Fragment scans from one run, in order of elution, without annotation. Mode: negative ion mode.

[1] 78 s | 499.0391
strong (>30%): 453.032 187.097 125.096
medium (5-30%): 302.193 237.073 54.078

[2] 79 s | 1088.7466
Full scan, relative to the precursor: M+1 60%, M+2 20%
strong (>30%): 197.128 155.082 143.118 186.124 144.102 893.607 500.463 1088.742
medium (5-30%): 892.550

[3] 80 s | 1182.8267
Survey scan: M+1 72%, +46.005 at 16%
strong (>30%): 302.240 530.495 109.112 196.203

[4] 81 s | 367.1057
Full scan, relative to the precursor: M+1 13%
strong (>30%): 367.106 113.023
medium (5-30%): 187.041 157.030 307.083 247.063 85.009 145.031 71.013 277.074 127.020 217.052 115.020 169.031 205.052 85.028 125.023 89.023

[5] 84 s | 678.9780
strong (>30%): 166.992 278.889 242.306 446.210 351.334
medium (5-30%): 338.754 372.728

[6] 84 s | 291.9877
strong (>30%): 291.987 228.025
weak (<5%): 181.158 77.964 149.096 213.878

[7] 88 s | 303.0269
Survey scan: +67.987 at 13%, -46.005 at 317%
strong (>30%): 257.021
medium (5-30%): 216.988 281.835 59.076

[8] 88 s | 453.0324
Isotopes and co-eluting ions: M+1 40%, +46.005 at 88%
strong (>30%): 453.033 213.014
medium (5-30%): 143.011 302.194 239.011 60.976 368.223 60.979 75.005 369.265 68.982 424.216 211.874

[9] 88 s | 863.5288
strong (>30%): 213.014 60.974
medium (5-30%): 698.902 435.020 93.114

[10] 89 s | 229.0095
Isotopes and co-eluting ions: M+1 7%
strong (>30%): 229.009
weak (<5%): 215.225

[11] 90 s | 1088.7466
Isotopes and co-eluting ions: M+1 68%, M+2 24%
strong (>30%): 197.129 302.190 155.082 143.118 1026.343 101.071 186.124 258.762 593.047
medium (5-30%): 157.133 494.174 178.841

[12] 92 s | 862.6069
strong (>30%): 213.014 60.975 627.104 114.918 410.272 246.874 72.020

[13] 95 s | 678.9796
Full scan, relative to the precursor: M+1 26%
strong (>30%): 166.992 60.975 73.973 63.121 115.541 73.444 69.572

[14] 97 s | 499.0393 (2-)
strong (>30%): 453.034 215.291
medium (5-30%): 60.850 215.316 213.014 344.845 457.883 76.389 117.647 75.213 333.815 52.509

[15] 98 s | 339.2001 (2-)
strong (>30%): 339.200
medium (5-30%): 183.011 216.675
weak (<5%): 278.987 290.986 216.650 318.980 298.993 167.452 60.716 87.445 111.207 108.799

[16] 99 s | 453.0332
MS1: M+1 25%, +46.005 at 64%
strong (>30%): 453.034 213.014
medium (5-30%): 143.010 239.011 70.893 417.979 56.986

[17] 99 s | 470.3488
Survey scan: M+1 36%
strong (>30%): 173.081 111.080
medium (5-30%): 470.350 78.014 355.247 206.775 89.972 83.049

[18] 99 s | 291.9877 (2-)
strong (>30%): 291.987 228.025
medium (5-30%): 217.329
weak (<5%): 60.681 77.964 90.075

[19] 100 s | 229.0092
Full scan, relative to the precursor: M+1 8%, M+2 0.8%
strong (>30%): 229.009

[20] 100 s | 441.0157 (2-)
strong (>30%): 441.016
medium (5-30%): 215.662 60.800 215.688
weak (<5%): 420.996 173.365 192.381 69.314 321.279 126.787 225.325 84.737 79.555 60.040

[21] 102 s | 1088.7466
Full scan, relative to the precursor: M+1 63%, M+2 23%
strong (>30%): 1088.741 197.129 893.619 143.118
medium (5-30%): 932.658 155.082 508.353 186.123 256.203 101.071 605.666 704.667 313.086 338.366 183.115 162.180 96.097

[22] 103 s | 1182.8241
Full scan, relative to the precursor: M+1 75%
strong (>30%): 186.384 95.055 166.873 252.443

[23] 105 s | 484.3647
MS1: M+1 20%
strong (>30%): 187.097 125.096 215.100
medium (5-30%): 484.363 60.893
weak (<5%): 236.805 146.895

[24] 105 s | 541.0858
strong (>30%): 497.098 213.014
medium (5-30%): 530.636 191.065 361.401 211.993

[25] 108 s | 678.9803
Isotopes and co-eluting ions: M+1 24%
strong (>30%): 166.992 60.975 302.241 653.587 364.078 474.300
medium (5-30%): 296.308 644.548

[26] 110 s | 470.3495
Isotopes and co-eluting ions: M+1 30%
strong (>30%): 173.081 111.080
medium (5-30%): 470.350 52.956

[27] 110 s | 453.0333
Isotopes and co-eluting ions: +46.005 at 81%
strong (>30%): 453.033 213.014
medium (5-30%): 143.011 239.011 96.991 59.996

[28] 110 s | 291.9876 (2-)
strong (>30%): 291.987 228.025
medium (5-30%): 217.322
weak (<5%): 60.681 113.871 69.377 161.405

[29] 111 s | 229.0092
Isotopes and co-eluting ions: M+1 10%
strong (>30%): 229.009

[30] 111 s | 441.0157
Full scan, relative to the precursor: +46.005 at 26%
strong (>30%): 441.016
medium (5-30%): 96.959
weak (<5%): 311.167 327.025 131.152 114.902 53.898

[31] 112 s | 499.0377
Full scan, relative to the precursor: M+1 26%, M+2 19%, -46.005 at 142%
strong (>30%): 453.032 201.113
medium (5-30%): 302.233 460.489 139.111 464.240 114.972 291.295

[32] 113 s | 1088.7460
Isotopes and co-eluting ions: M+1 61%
strong (>30%): 197.129 155.081 1088.733 143.118 186.123 157.134 199.196 893.614 932.135
medium (5-30%): 299.209 141.066

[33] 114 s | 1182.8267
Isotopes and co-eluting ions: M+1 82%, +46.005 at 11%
strong (>30%): 214.842 214.817
medium (5-30%): 1154.899 400.124 758.190 295.002 412.205

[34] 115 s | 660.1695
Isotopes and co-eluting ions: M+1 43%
strong (>30%): 602.167 60.973 60.976 124.025 153.135 317.077 318.275 110.862

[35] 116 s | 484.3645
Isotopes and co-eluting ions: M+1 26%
strong (>30%): 187.097 125.096
medium (5-30%): 484.367
weak (<5%): 97.065 221.199

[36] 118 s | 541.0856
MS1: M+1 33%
strong (>30%): 213.014 497.095 215.102 215.077
medium (5-30%): 60.890 302.190 304.711 148.887 67.063 94.041

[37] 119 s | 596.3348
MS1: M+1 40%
strong (>30%): 596.326 187.022 221.155 407.169 352.999 67.958

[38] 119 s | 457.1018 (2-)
strong (>30%): 160.841
medium (5-30%): 125.872 421.125 457.103 167.870 218.955
weak (<5%): 157.863 60.625 311.170 311.581 403.207 81.104 160.244 86.665

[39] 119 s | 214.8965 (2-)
strong (>30%): 186.897 122.893 194.987 125.872 166.992
medium (5-30%): 217.177 195.006 157.862 197.118 61.987 128.995 217.153 60.690 96.959 112.984 219.203 100.139 56.919

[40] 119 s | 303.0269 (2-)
strong (>30%): 257.021 282.980
medium (5-30%): 216.989 262.994 60.978 79.956 199.331 111.749 66.363 96.302 73.476

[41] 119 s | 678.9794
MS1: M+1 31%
strong (>30%): 166.992 60.976 302.235
medium (5-30%): 60.973 582.825 53.082 189.032 150.006

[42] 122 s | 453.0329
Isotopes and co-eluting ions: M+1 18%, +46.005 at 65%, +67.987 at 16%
strong (>30%): 453.035 213.014
medium (5-30%): 143.010 300.763 429.300 252.135 108.992

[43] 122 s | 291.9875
strong (>30%): 228.025 291.987
medium (5-30%): 79.956 216.981

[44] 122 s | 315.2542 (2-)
strong (>30%): 315.254
medium (5-30%): 216.979 294.982 297.242 266.985 313.239 274.995 60.699
weak (<5%): 206.591 228.990 122.107 301.776 53.023 104.785 103.685 89.534

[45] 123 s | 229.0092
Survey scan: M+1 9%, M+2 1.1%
strong (>30%): 229.009

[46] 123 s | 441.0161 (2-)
strong (>30%): 441.016
medium (5-30%): 302.190 60.981
weak (<5%): 420.996 181.291 350.292 308.308 82.808 276.804 108.020 142.380 112.906 59.260 68.360

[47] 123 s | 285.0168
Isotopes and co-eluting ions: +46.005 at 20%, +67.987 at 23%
strong (>30%): 257.022 264.987
medium (5-30%): 244.983 216.989 178.992 178.182 62.023 93.860

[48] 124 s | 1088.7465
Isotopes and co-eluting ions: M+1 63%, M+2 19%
strong (>30%): 197.128 302.182 143.117 186.124 705.091 155.082 256.203 464.429 386.960 665.700 728.025 114.963
medium (5-30%): 120.937

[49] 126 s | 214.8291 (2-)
strong (>30%): 122.893 186.897 194.987 166.992 125.872
medium (5-30%): 195.006 128.995 218.930 153.127 218.954 116.995 168.886 108.518 197.117 157.863 62.047 120.892 180.751

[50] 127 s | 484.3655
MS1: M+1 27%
strong (>30%): 187.097 125.096
medium (5-30%): 218.964 484.362 218.940 115.974 90.963

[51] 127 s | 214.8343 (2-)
strong (>30%): 186.897 194.987 122.893 166.992
medium (5-30%): 60.795 125.873 195.006 128.995 168.887 197.117 80.280 96.959 153.127 63.606 116.995 77.950 99.346 64.484

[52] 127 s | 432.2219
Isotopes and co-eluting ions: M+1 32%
strong (>30%): 124.006 432.222
medium (5-30%): 215.758 79.956 363.222 312.787 281.954

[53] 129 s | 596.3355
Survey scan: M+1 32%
strong (>30%): 215.102 596.337
medium (5-30%): 221.155 60.892 187.024 302.193 407.175 60.895 107.862 223.086 446.272 53.050

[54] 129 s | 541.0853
strong (>30%): 497.097 213.014
medium (5-30%): 302.236 325.139 517.830 449.949 147.029 259.057

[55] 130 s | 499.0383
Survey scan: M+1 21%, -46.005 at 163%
strong (>30%): 453.033 201.113
medium (5-30%): 183.102 302.234 139.112 457.559 109.086 72.095 60.018 58.893

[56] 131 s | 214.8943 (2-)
strong (>30%): 194.987 122.893 186.897 166.992 60.977 125.873
medium (5-30%): 116.995 168.887 195.005 157.862 167.013 175.000 61.987 128.995 219.893 163.040 79.424 62.681

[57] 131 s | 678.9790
strong (>30%): 166.993 302.234 60.974 66.982
medium (5-30%): 397.317 71.104 82.092

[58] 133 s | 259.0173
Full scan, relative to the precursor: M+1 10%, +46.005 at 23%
strong (>30%): 259.018
medium (5-30%): 213.014 143.011 239.014
weak (<5%): 211.016 192.989 257.004 163.017 189.017 218.988 231.025 221.842 154.992 171.082 88.912 171.188 99.981 84.946

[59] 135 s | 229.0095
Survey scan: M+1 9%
strong (>30%): 229.009
weak (<5%): 215.183

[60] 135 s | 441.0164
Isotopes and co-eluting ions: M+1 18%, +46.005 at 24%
strong (>30%): 441.017
weak (<5%): 266.210 420.999 65.937 94.868

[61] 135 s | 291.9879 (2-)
strong (>30%): 291.988 228.025
medium (5-30%): 215.601 79.956
weak (<5%): 60.814 77.964 197.238 66.001

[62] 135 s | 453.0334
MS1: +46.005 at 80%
strong (>30%): 453.035 213.014
medium (5-30%): 143.010 227.202 301.906

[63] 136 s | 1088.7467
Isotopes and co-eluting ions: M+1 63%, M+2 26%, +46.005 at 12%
strong (>30%): 197.129 155.082 256.203 302.243 143.118 893.629 186.123 101.071 538.730 652.818 564.488 142.008

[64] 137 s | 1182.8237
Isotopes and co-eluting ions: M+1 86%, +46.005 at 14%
strong (>30%): 218.962 197.129 99.090 90.113 777.742 342.174 389.302

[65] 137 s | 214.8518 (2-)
strong (>30%): 194.987 186.897 122.893 166.992 128.995 125.873 217.181
medium (5-30%): 217.157 116.995 60.691 197.117 112.985 66.689 82.605 50.894 57.502 50.632

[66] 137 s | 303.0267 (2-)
strong (>30%): 257.021 217.155 282.981 216.989
medium (5-30%): 259.243 262.995 60.690 59.013 254.985 67.550 168.902 200.268 103.151 113.694

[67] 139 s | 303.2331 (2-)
strong (>30%): 303.234 257.021 217.153
medium (5-30%): 216.989 282.979 262.994 259.243 60.689 79.956 254.984 133.404 70.027 77.549 148.479 61.575

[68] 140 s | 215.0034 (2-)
strong (>30%): 194.987 166.992 122.893 186.897 125.872 60.835
medium (5-30%): 195.005 50.627 112.185 167.111 207.153 211.206 86.049 70.547 91.484

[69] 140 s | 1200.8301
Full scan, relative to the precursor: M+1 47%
strong (>30%): 705.770 681.327 178.860 714.439 126.914

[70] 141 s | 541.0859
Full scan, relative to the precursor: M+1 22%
strong (>30%): 497.095 213.014
medium (5-30%): 195.024 60.977 60.980 390.094

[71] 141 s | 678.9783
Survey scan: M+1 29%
strong (>30%): 215.109 166.992
medium (5-30%): 60.890 302.194 383.394 281.737 379.278 363.969 58.920 179.803 291.209 223.944 228.904 293.080

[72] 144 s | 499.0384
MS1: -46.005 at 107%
strong (>30%): 453.033 215.296
medium (5-30%): 60.854 60.851 213.014 191.985 420.598 53.257 235.512

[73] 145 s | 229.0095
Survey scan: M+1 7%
strong (>30%): 229.009

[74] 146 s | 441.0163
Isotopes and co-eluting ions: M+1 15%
strong (>30%): 441.018
medium (5-30%): 96.959
weak (<5%): 106.046 357.065 78.953 183.083 301.181 199.239

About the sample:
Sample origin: Mus musculus
Instrument: Thermo Q Exactive HF-X Orbitrap
Preparation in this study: Flash-frozen liver crushed, extracted with water/methanol/MTBE with EquiSplash internal standard, reconstituted in IPA; RP C18 BEH LC, positive/negative switching, top 5 DDA on Q Exactive.
Extract: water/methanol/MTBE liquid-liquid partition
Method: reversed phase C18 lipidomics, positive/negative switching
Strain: C57BL/6J
Genotype: p53 K316P mutant
Material: liver
Study: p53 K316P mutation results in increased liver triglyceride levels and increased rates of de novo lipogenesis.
